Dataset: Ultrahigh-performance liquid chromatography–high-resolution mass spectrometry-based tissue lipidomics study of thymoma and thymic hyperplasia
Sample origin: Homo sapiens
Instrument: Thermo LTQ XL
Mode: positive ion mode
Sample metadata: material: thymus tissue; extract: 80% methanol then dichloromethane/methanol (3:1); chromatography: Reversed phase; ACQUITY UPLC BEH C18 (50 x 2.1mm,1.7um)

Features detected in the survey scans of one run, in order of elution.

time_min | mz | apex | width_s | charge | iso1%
5.09 | 192.138 | 3.4e3 | 42 | - | -
5.09 | 398.987 | 2.9e3 | 11 | - | -
5.09 | 283.283 | 2.8e3 | 65 | - | -
5.11 | 355.368 | 2.3e4 | 10 | 1 | 21
5.11 | 434.323 | 1.6e4 | 10 | 1 | 32
5.11 | 259.966 | 1.3e4 | 9 | - | -
5.11 | 767.687 | 1.2e4 | 11 | 1 | 57
5.11 | 198.161 | 1.2e4 | 25 | - | -
5.11 | 105.042 | 9.0e3 | 9 | - | -
5.11 | 831.571 | 6.7e3 | 32 | 1 | 33
5.11 | 287.074 | 5.7e3 | 14 | - | -
5.11 | 384.935 | 5.5e3 | 17 | - | -
5.11 | 356.940 | 5.3e3 | 9 | - | -
5.11 | 383.335 | 5.0e3 | 14 | - | -
5.11 | 161.107 | 4.6e3 | 35 | - | -
5.11 | 139.050 | 4.5e3 | 6 | - | -
5.11 | 379.354 | 3.7e3 | 8 | - | -
5.11 | 340.357 | 3.5e3 | 15 | - | -
5.11 | 404.313 | 3.5e3 | 10 | - | -
5.11 | 287.961 | 3.1e3 | 8 | - | -
5.11 | 241.606 | 2.8e3 | 10 | - | -
5.12 | 412.378 | 2.5e4 | 14 | 1 | 19
5.12 | 384.337 | 2.4e4 | 13 | 1 | 28
5.12 | 384.360 | 2.2e4 | 16 | 1 | 30
5.12 | 336.326 | 1.4e4 | 17 | - | -
5.12 | 384.331 | 1.2e4 | 10 | - | -
5.12 | 356.352 | 1.1e4 | 20 | - | -
5.12 | 231.971 | 1.0e4 | 9 | - | -
5.12 | 224.957 | 8.8e3 | 8 | - | -
5.12 | 360.323 | 8.8e3 | 13 | - | -
5.12 | 409.017 | 8.4e3 | 10 | - | -
5.12 | 721.681 | 6.8e3 | 7 | - | -
5.12 | 428.337 | 5.9e3 | 16 | - | -
5.12 | 789.667 | 5.1e3 | 10 | - | -
5.12 | 429.519 | 5.1e3 | 15 | - | -
5.12 | 384.311 | 5.0e3 | 14 | - | -
5.12 | 384.385 | 4.8e3 | 18 | - | -
5.12 | 487.038 | 4.7e3 | 10 | - | -
5.12 | 200.041 | 4.6e3 | 10 | - | -
5.12 | 213.005 | 4.0e3 | 33 | - | -
5.12 | 514.368 | 3.6e3 | 13 | - | -
5.12 | 136.062 | 3.5e3 | 18 | - | -
5.12 | 258.041 | 3.4e3 | 16 | - | -
5.12 | 295.004 | 3.1e3 | 33 | - | -
5.12 | 572.441 | 3.0e3 | 14 | - | -
5.12 | 331.340 | 3.0e3 | 109 | - | -
5.12 | 434.360 | 2.9e3 | 7 | - | -
5.12 | 286.311 | 2.9e3 | 7 | - | -
5.12 | 141.138 | 2.9e3 | 28 | - | -
5.14 | 384.356 | 2.5e4 | 19 | 1 | 27
5.14 | 356.316 | 1.0e4 | 14 | - | -
5.14 | 433.367 | 1.0e4 | 8 | - | -
5.14 | 283.019 | 8.6e3 | 16 | - | -
5.14 | 274.018 | 6.6e3 | 11 | - | -
5.14 | 488.393 | 5.7e3 | 18 | - | -
5.14 | 366.373 | 4.9e3 | 7 | - | -
5.14 | 406.917 | 4.4e3 | 11 | - | -
5.14 | 286.927 | 4.2e3 | 18 | - | -
5.14 | 294.982 | 4.2e3 | 62 | - | -
5.14 | 384.391 | 3.7e3 | 15 | - | -
5.14 | 384.304 | 3.7e3 | 12 | - | -
5.14 | 735.655 | 3.5e3 | 5 | - | -
5.14 | 243.989 | 3.4e3 | 9 | - | -
5.14 | 278.997 | 3.2e3 | 6 | - | -
5.14 | 146.081 | 3.1e3 | 129 | - | -
5.14 | 673.659 | 2.9e3 | 14 | - | -
5.16 | 438.346 | 7.6e3 | 7 | - | -
5.16 | 200.037 | 7.5e3 | 10 | - | -
5.16 | 324.217 | 7.3e3 | 69 | - | -
5.16 | 116.107 | 6.2e3 | 45 | - | -
5.16 | 788.521 | 6.2e3 | 12 | - | -
5.16 | 385.339 | 5.8e3 | 15 | - | -
5.16 | 408.419 | 5.3e3 | 7 | - | -
5.16 | 272.938 | 5.1e3 | 15 | - | -
5.16 | 346.906 | 4.5e3 | 12 | - | -
5.16 | 800.132 | 4.3e3 | 96 | - | -
5.16 | 384.313 | 4.1e3 | 26 | - | -
5.16 | 430.384 | 3.9e3 | 10 | - | -
5.16 | 302.306 | 3.6e3 | 8 | - | -
5.16 | 144.080 | 3.1e3 | 14 | - | -
5.16 | 362.151 | 3.0e3 | 11 | - | -
5.16 | 378.988 | 2.9e3 | 12 | - | -
5.17 | 103.123 | 4.0e4 | 339 | - | -
5.17 | 431.352 | 2.5e4 | 7 | 1 | 27
5.17 | 338.331 | 1.1e4 | 12 | - | -
5.17 | 172.064 | 5.1e3 | 15 | - | -
5.17 | 431.377 | 4.9e3 | 8 | - | -
5.17 | 384.401 | 3.3e3 | 9 | - | -
5.17 | 265.144 | 3.0e3 | 79 | - | -
5.19 | 144.102 | 8.3e3 | 25 | - | -
5.19 | 384.368 | 8.2e3 | 14 | - | -
5.19 | 200.033 | 7.9e3 | 7 | - | -
5.19 | 722.684 | 4.5e3 | 13 | - | -
5.19 | 338.325 | 4.3e3 | 12 | - | -
5.19 | 338.320 | 4.1e3 | 4 | - | -
5.19 | 380.316 | 3.6e3 | 18 | - | -
5.19 | 256.264 | 3.5e3 | 52 | - | -
5.20 | 476.408 | 6.1e3 | 11 | - | -
5.20 | 700.505 | 3.7e3 | 6 | - | -
5.20 | 131.118 | 3.4e3 | 23 | - | -
5.20 | 307.055 | 3.1e3 | 23 | - | -
5.22 | 145.017 | 2.9e3 | 22 | - | -
5.22 | 444.398 | 2.9e3 | 19 | - | -
5.24 | 584.560 | 3.2e4 | 8 | 1 | 30
5.24 | 111.091 | 2.9e4 | 325 | - | -
5.24 | 384.333 | 1.7e4 | 9 | - | -
5.24 | 384.338 | 1.5e4 | 18 | - | -
5.24 | 806.603 | 3.9e3 | 8 | - | -
5.24 | 146.117 | 3.8e3 | 18 | - | -
5.24 | 906.946 | 3.7e3 | 13 | - | -
5.24 | 312.017 | 3.6e3 | 26 | - | -
5.24 | 118.122 | 3.1e3 | 81 | - | -
5.25 | 161.071 | 4.4e3 | 71 | - | -
5.25 | 921.620 | 3.0e3 | 13 | - | -
5.25 | 299.306 | 3.0e3 | 18 | - | -
5.25 | 486.470 | 2.9e3 | 59 | - | -
5.25 | 352.321 | 2.9e3 | 26 | - | -
5.25 | 766.566 | 2.8e3 | 11 | - | -
5.27 | 141.113 | 6.1e3 | 81 | - | -
5.27 | 383.399 | 5.2e3 | 25 | - | -
5.27 | 876.557 | 3.8e3 | 11 | - | -
5.27 | 766.555 | 3.6e3 | 30 | - | -
5.29 | 546.487 | 8.6e3 | 48 | - | -
5.31 | 578.561 | 1.2e4 | 11 | 1 | 55
5.31 | 334.112 | 3.0e3 | 25 | - | -
5.32 | 780.553 | 2.3e4 | 14 | 1 | 49
5.32 | 689.558 | 1.7e4 | 11 | - | -
5.32 | 113.071 | 4.3e3 | 80 | - | -
5.32 | 137.107 | 4.1e3 | 13 | - | -
5.34 | 651.567 | 4.4e3 | 18 | - | -
5.34 | 966.432 | 3.3e3 | 11 | - | -
5.36 | 490.534 | 3.2e3 | 20 | - | -
5.37 | 849.873 | 2.1e4 | 9 | 1 | 58
5.37 | 690.561 | 6.9e3 | 15 | 1 | 36
5.37 | 751.565 | 4.4e3 | 46 | - | -
5.37 | 384.385 | 3.3e3 | 10 | - | -
5.37 | 856.810 | 3.3e3 | 11 | - | -
5.39 | 338.336 | 6.0e3 | 9 | - | -
5.39 | 803.868 | 3.3e3 | 6 | - | -
5.41 | 466.550 | 6.1e3 | 9 | 1 | 38
5.41 | 338.318 | 3.2e3 | 15 | - | -
5.41 | 469.543 | 2.8e3 | 10 | - | -
5.42 | 338.333 | 9.0e3 | 15 | - | -
5.42 | 195.123 | 6.9e3 | 27 | - | -
5.42 | 902.573 | 4.8e3 | 9 | 1 | 49
5.44 | 856.583 | 3.0e3 | 8 | - | -
5.46 | 200.038 | 6.8e3 | 8 | - | -
5.46 | 430.381 | 6.3e3 | 6 | - | -
5.46 | 152.071 | 4.9e3 | 16 | - | -
5.46 | 144.081 | 2.8e3 | 14 | - | -
5.48 | 386.377 | 7.3e3 | 28 | - | -
5.48 | 677.692 | 3.4e3 | 13 | - | -
5.48 | 362.151 | 2.8e3 | 8 | - | -
5.49 | 130.122 | 3.0e3 | 31 | - | -
5.53 | 200.039 | 5.2e3 | 10 | - | -
5.53 | 966.425 | 3.1e3 | 5 | - | -
5.53 | 144.065 | 3.0e3 | 21 | - | -
5.54 | 764.521 | 1.6e4 | 9 | 1 | 47
5.54 | 750.561 | 8.6e3 | 43 | - | -
5.54 | 677.581 | 2.8e3 | 18 | - | -
5.56 | 768.550 | 5.1e3 | 8 | 1 | 50
5.56 | 714.506 | 4.5e3 | 7 | - | -
5.56 | 429.529 | 4.4e3 | 20 | - | -
5.58 | 384.356 | 1.3e4 | 15 | - | -
5.58 | 540.511 | 5.6e3 | 7 | - | -
5.58 | 160.181 | 4.0e3 | 15 | - | -
5.58 | 566.549 | 4.0e3 | 9 | - | -
5.58 | 547.491 | 3.9e3 | 44 | - | -
5.58 | 129.102 | 3.6e3 | 72 | - | -
5.58 | 540.564 | 3.2e3 | 4 | - | -
5.59 | 559.519 | 1.1e4 | 10 | 1 | 39
5.59 | 157.134 | 5.7e3 | 17 | - | -
5.61 | 384.334 | 1.4e4 | 7 | - | -
5.61 | 125.071 | 6.0e3 | 13 | - | -
5.61 | 299.306 | 3.2e3 | 17 | - | -
5.63 | 238.095 | 9.2e3 | 149 | - | -
5.63 | 604.577 | 4.6e3 | 10 | 1 | 39
5.63 | 624.416 | 3.3e3 | 8 | - | -
5.63 | 652.448 | 3.1e3 | 6 | 1 | 51
5.63 | 385.362 | 2.9e3 | 13 | - | -
5.66 | 152.071 | 4.1e3 | 10 | - | -
5.68 | 719.569 | 3.1e3 | 13 | - | -
5.70 | 453.387 | 3.9e3 | 47 | - | -
5.70 | 540.159 | 3.6e3 | 15 | - | -
5.70 | 115.086 | 2.8e3 | 30 | - | -
5.71 | 151.096 | 3.3e3 | 14 | - | -
5.71 | 124.039 | 2.8e3 | 51 | - | -
5.75 | 198.164 | 9.4e3 | 6 | - | -
5.75 | 586.437 | 7.0e3 | 7 | 1 | 36
5.75 | 493.552 | 6.4e3 | 22 | - | -
5.75 | 505.424 | 4.6e3 | 9 | - | -
5.75 | 1192.801 | 4.4e3 | 10 | 1 | 87
5.75 | 489.428 | 4.3e3 | 7 | - | -
5.77 | 452.361 | 1.0e4 | 8 | 1 | 21
5.77 | 631.495 | 9.1e3 | 9 | 1 | 47
5.77 | 784.585 | 4.0e3 | 7 | - | -
5.77 | 485.359 | 3.8e3 | 11 | - | -
5.77 | 151.061 | 3.5e3 | 34 | - | -
5.77 | 468.336 | 3.2e3 | 10 | - | -
5.77 | 239.147 | 3.2e3 | 30 | - | -
5.77 | 603.463 | 3.1e3 | 7 | - | -
5.77 | 158.118 | 3.1e3 | 35 | - | -
5.77 | 139.058 | 3.0e3 | 14 | - | -
5.77 | 190.106 | 2.9e3 | 24 | - | -
5.77 | 165.091 | 2.9e3 | 6 | - | -
5.78 | 338.334 | 6.6e3 | 10 | - | -
5.78 | 660.639 | 3.7e3 | 40 | - | -
5.80 | 572.487 | 2.2e4 | 9 | 1 | 31
5.80 | 544.456 | 2.0e4 | 8 | 1 | 35
5.80 | 740.521 | 8.3e3 | 11 | 1 | 41
5.80 | 463.377 | 7.8e3 | 9 | - | -
5.80 | 429.418 | 7.7e3 | 16 | - | -
5.80 | 430.395 | 7.1e3 | 12 | - | -
5.80 | 352.321 | 3.2e3 | 17 | - | -
5.80 | 272.938 | 3.1e3 | 21 | - | -
5.80 | 521.503 | 3.0e3 | 10 | - | -
5.80 | 455.420 | 2.8e3 | 55 | - | -
5.82 | 430.397 | 3.6e3 | 22 | - | -
5.82 | 966.490 | 3.5e3 | 8 | - | -
5.83 | 744.551 | 9.8e3 | 11 | 1 | 55
5.83 | 790.572 | 5.1e3 | 8 | 1 | 48
5.85 | 809.588 | 6.0e3 | 19 | - | -
5.85 | 516.425 | 3.9e3 | 16 | - | -
5.85 | 385.341 | 3.8e3 | 28 | - | -
5.87 | 539.166 | 4.4e3 | 13 | - | -
5.87 | 764.557 | 3.0e3 | 16 | - | -
5.89 | 480.550 | 3.9e4 | 11 | - | -
5.89 | 492.549 | 2.3e4 | 22 | - | -
5.89 | 744.562 | 6.5e3 | 13 | - | -
5.89 | 740.566 | 3.7e3 | 6 | - | -
5.89 | 808.599 | 3.5e3 | 11 | - | -
5.89 | 526.395 | 2.8e3 | 7 | - | -
5.90 | 198.159 | 8.7e3 | 6 | - | -
5.90 | 200.034 | 5.7e3 | 5 | - | -
5.90 | 119.089 | 3.8e3 | 15 | - | -
5.90 | 131.118 | 3.6e3 | 39 | - | -
5.90 | 741.560 | 3.3e3 | 12 | - | -
5.90 | 117.138 | 3.3e3 | 15 | - | -
5.92 | 384.326 | 6.0e3 | 13 | - | -
5.92 | 770.568 | 3.0e3 | 14 | - | -
5.92 | 334.112 | 2.9e3 | 32 | - | -
5.94 | 495.568 | 3.0e3 | 45 | - | -
5.96 | 832.584 | 1.7e4 | 14 | 1 | 52
5.96 | 171.067 | 4.4e3 | 17 | - | -
5.97 | 429.547 | 3.4e3 | 14 | - | -
5.97 | 279.094 | 3.1e3 | 74 | - | -
5.99 | 858.598 | 6.1e3 | 11 | 1 | 44
5.99 | 296.186 | 3.1e3 | 50 | - | -
5.99 | 800.143 | 3.1e3 | 6 | - | -
6.01 | 485.466 | 7.6e3 | 67 | - | -
6.01 | 161.071 | 4.2e3 | 19 | - | -
6.02 | 792.589 | 3.0e3 | 13 | - | -
6.04 | 510.487 | 1.9e4 | 7 | 1 | 27
6.04 | 144.102 | 6.2e3 | 8 | - | -
6.04 | 200.038 | 5.8e3 | 9 | - | -
6.04 | 431.392 | 4.3e3 | 24 | - | -
6.08 | 429.418 | 1.0e4 | 10 | - | -
6.08 | 585.534 | 6.0e3 | 36 | 1 | 47
6.09 | 338.329 | 5.6e3 | 11 | - | -
6.09 | 188.128 | 2.8e3 | 23 | - | -
6.11 | 116.081 | 8.1e3 | 16 | - | -
6.11 | 371.264 | 4.6e3 | 13 | - | -
6.13 | 766.573 | 1.2e4 | 13 | 1 | 47
6.13 | 198.164 | 8.6e3 | 9 | - | -
6.13 | 200.036 | 5.5e3 | 24 | - | -
6.13 | 180.102 | 4.6e3 | 6 | - | -
6.15 | 725.555 | 5.8e3 | 9 | 1 | 37
6.15 | 773.537 | 5.7e3 | 9 | 1 | 37
6.16 | 703.547 | 7.5e3 | 14 | 1 | 33
6.16 | 703.611 | 6.3e3 | 13 | 1 | 41
6.16 | 117.102 | 3.9e3 | 41 | - | -
6.16 | 703.532 | 3.7e3 | 7 | - | -
6.16 | 124.039 | 3.4e3 | 11 | - | -
6.16 | 703.620 | 2.9e3 | 4 | - | -
6.18 | 740.557 | 9.2e3 | 14 | 1 | 45
6.18 | 703.602 | 7.2e3 | 13 | 1 | 36
6.18 | 539.166 | 3.4e3 | 16 | - | -
6.18 | 800.132 | 3.3e3 | 10 | - | -
6.20 | 429.381 | 5.0e3 | 14 | - | -
6.20 | 283.283 | 2.9e3 | 15 | - | -
6.22 | 748.526 | 1.1e4 | 12 | 1 | 42
6.22 | 518.491 | 3.6e3 | 9 | - | -
6.22 | 429.569 | 3.3e3 | 11 | - | -
6.22 | 339.337 | 3.2e3 | 29 | - | -
6.22 | 192.138 | 3.0e3 | 28 | - | -
6.23 | 764.521 | 1.5e4 | 9 | 1 | 54
6.23 | 384.336 | 1.4e4 | 48 | 1 | 28
6.23 | 198.161 | 8.5e3 | 6 | - | -
6.23 | 581.560 | 7.9e3 | 9 | - | -
6.23 | 384.325 | 5.1e3 | 9 | - | -
6.23 | 384.373 | 3.9e3 | 10 | - | -
6.25 | 630.592 | 4.9e3 | 28 | 1 | 35
6.29 | 338.324 | 3.4e3 | 19 | - | -
6.29 | 186.149 | 3.1e3 | 18 | - | -
6.30 | 729.590 | 9.2e3 | 14 | - | -
6.30 | 198.163 | 8.8e3 | 5 | - | -
6.32 | 782.503 | 4.0e3 | 11 | - | -
6.34 | 429.392 | 9.2e3 | 41 | - | -
6.34 | 790.536 | 6.3e3 | 12 | 1 | 59
6.34 | 429.563 | 4.2e3 | 16 | - | -
6.34 | 800.144 | 3.7e3 | 8 | - | -
6.35 | 195.645 | 4.1e3 | 12 | - | -
6.35 | 730.593 | 3.9e3 | 14 | - | -
6.35 | 898.538 | 3.6e3 | 10 | - | -
6.37 | 804.549 | 7.4e3 | 9 | - | -
6.37 | 384.365 | 5.2e3 | 6 | - | -
6.37 | 430.388 | 3.4e3 | 8 | - | -
6.37 | 722.510 | 3.3e3 | 11 | 1 | 48
6.37 | 744.563 | 3.3e3 | 12 | - | -
6.37 | 768.590 | 2.9e3 | 19 | - | -
6.39 | 782.544 | 1.4e4 | 5 | 1 | 52
6.39 | 782.524 | 9.0e3 | 3 | 1 | 49
6.39 | 782.630 | 8.1e3 | 9 | - | -
6.39 | 231.116 | 6.8e3 | 27 | - | -
6.39 | 783.609 | 6.0e3 | 12 | - | -
6.39 | 384.369 | 5.8e3 | 11 | - | -
6.39 | 384.325 | 4.8e3 | 12 | - | -
6.39 | 786.580 | 3.8e3 | 11 | - | -
6.41 | 410.761 | 4.1e3 | 7 | - | -
6.42 | 429.393 | 9.5e3 | 61 | 1 | 31
6.42 | 102.129 | 9.1e3 | 8 | - | -
6.42 | 198.160 | 9.0e3 | 11 | - | -
6.42 | 141.113 | 5.9e3 | 11 | - | -
6.42 | 338.332 | 5.7e3 | 10 | - | -
6.42 | 209.154 | 4.4e3 | 43 | - | -
6.42 | 805.553 | 4.1e3 | 10 | - | -
6.44 | 152.071 | 6.6e3 | 35 | - | -
6.44 | 537.168 | 5.5e3 | 14 | - | -
6.46 | 384.337 | 1.7e4 | 12 | - | -
6.46 | 429.416 | 9.5e3 | 13 | 1 | 27
6.46 | 385.361 | 3.4e3 | 43 | - | -
6.46 | 136.062 | 3.1e3 | 55 | - | -
6.46 | 486.470 | 2.9e3 | 19 | - | -
6.47 | 509.503 | 1.6e4 | 9 | 1 | 35
6.47 | 554.561 | 1.2e4 | 8 | 1 | 34
6.47 | 808.564 | 5.1e3 | 14 | - | -
6.47 | 115.086 | 3.1e3 | 15 | - | -
6.47 | 663.457 | 3.1e3 | 7 | - | -
6.49 | 147.055 | 2.8e3 | 28 | - | -
6.51 | 538.520 | 5.6e3 | 9 | 1 | 46
6.51 | 178.037 | 4.7e3 | 52 | - | -
6.53 | 782.541 | 5.0e3 | 6 | - | -
6.53 | 401.410 | 4.1e3 | 164 | - | -
6.53 | 145.017 | 2.9e3 | 31 | - | -
6.54 | 790.573 | 9.6e3 | 13 | 1 | 46
6.54 | 707.550 | 3.4e3 | 8 | - | -
6.58 | 200.035 | 7.1e3 | 5 | - | -
6.58 | 131.118 | 3.8e3 | 18 | - | -
6.58 | 429.433 | 3.4e3 | 29 | - | -
6.59 | 385.343 | 3.7e3 | 10 | - | -
6.59 | 758.778 | 3.3e3 | 12 | - | -
6.61 | 724.527 | 8.5e3 | 14 | - | -
6.61 | 698.511 | 6.4e3 | 15 | - | -
6.61 | 518.565 | 4.6e3 | 25 | - | -
6.61 | 265.144 | 3.5e3 | 24 | - | -
6.61 | 827.545 | 3.2e3 | 9 | - | -
6.63 | 186.149 | 3.3e3 | 92 | - | -
6.63 | 188.128 | 2.8e3 | 32 | - | -
6.64 | 834.599 | 4.1e4 | 10 | 1 | 49
6.64 | 758.634 | 2.5e4 | 9 | 1 | 47
6.64 | 758.501 | 2.1e4 | 8 | 1 | 50
6.64 | 758.514 | 1.8e4 | 13 | 1 | 40
6.64 | 758.647 | 1.7e4 | 10 | 1 | 44
6.64 | 758.486 | 1.4e4 | 11 | - | -
6.64 | 398.762 | 1.3e4 | 10 | 2 | 44
6.64 | 758.464 | 1.1e4 | 13 | 1 | 45
6.64 | 200.038 | 9.5e3 | 16 | - | -
6.64 | 758.687 | 9.0e3 | 12 | 1 | 39
6.64 | 758.670 | 8.9e3 | 12 | - | -
6.64 | 338.329 | 6.0e3 | 9 | - | -
6.64 | 384.325 | 4.9e3 | 17 | - | -
6.64 | 759.661 | 4.8e3 | 10 | - | -
6.64 | 758.838 | 4.5e3 | 10 | - | -
6.64 | 966.494 | 4.3e3 | 30 | - | -
6.64 | 758.316 | 3.4e3 | 9 | 2 | 130
6.64 | 384.381 | 3.2e3 | 16 | - | -
6.64 | 761.005 | 3.2e3 | 11 | - | -
6.66 | 780.550 | 3.1e4 | 11 | 1 | 52
6.66 | 874.537 | 9.4e3 | 11 | 1 | 48
6.66 | 700.572 | 5.8e3 | 9 | 1 | 56
6.66 | 800.137 | 4.9e3 | 39 | - | -
6.66 | 826.546 | 4.6e3 | 11 | - | -
6.66 | 759.751 | 3.0e3 | 9 | - | -
6.66 | 846.543 | 2.8e3 | 14 | 1 | 77
6.68 | 767.686 | 1.4e4 | 19 | 1 | 55
6.68 | 189.645 | 1.1e4 | 14 | - | -
6.68 | 842.520 | 1.0e4 | 8 | 1 | 28
6.68 | 759.499 | 6.2e3 | 10 | - | -
6.68 | 572.440 | 6.1e3 | 12 | - | -
6.68 | 789.667 | 6.0e3 | 15 | 1 | 75
6.68 | 189.896 | 5.3e3 | 15 | - | -
6.68 | 777.541 | 4.9e3 | 7 | 2 | 88
6.68 | 618.558 | 3.6e3 | 30 | - | -
6.68 | 725.531 | 3.6e3 | 19 | - | -
6.68 | 769.556 | 3.4e3 | 5 | - | -
6.68 | 362.151 | 2.9e3 | 19 | - | -
6.69 | 198.162 | 1.3e4 | 6 | - | -
6.69 | 759.491 | 5.9e3 | 8 | - | -
6.69 | 758.357 | 4.9e3 | 13 | 3 | 122
6.69 | 758.339 | 4.0e3 | 11 | 3 | 185
